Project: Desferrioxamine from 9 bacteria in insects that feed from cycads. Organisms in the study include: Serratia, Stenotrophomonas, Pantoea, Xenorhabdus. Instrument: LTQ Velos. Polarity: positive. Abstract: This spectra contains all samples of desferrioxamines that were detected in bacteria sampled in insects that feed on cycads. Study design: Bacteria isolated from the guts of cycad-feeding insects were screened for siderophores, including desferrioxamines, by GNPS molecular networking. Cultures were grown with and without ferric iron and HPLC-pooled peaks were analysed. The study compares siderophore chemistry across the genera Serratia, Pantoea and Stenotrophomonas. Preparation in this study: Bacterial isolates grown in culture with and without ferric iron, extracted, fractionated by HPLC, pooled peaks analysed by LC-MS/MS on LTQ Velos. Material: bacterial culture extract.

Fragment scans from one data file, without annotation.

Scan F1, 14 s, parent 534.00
435.042|100, 417.042|10, 389.050|6, 435.668|4

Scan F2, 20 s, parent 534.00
435.065|100, 417.064|11, 389.093|5

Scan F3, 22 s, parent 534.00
435.035|100, 417.017|10, 389.048|5

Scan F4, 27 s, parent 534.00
435.031|100, 417.037|10, 389.060|5, 435.691|3
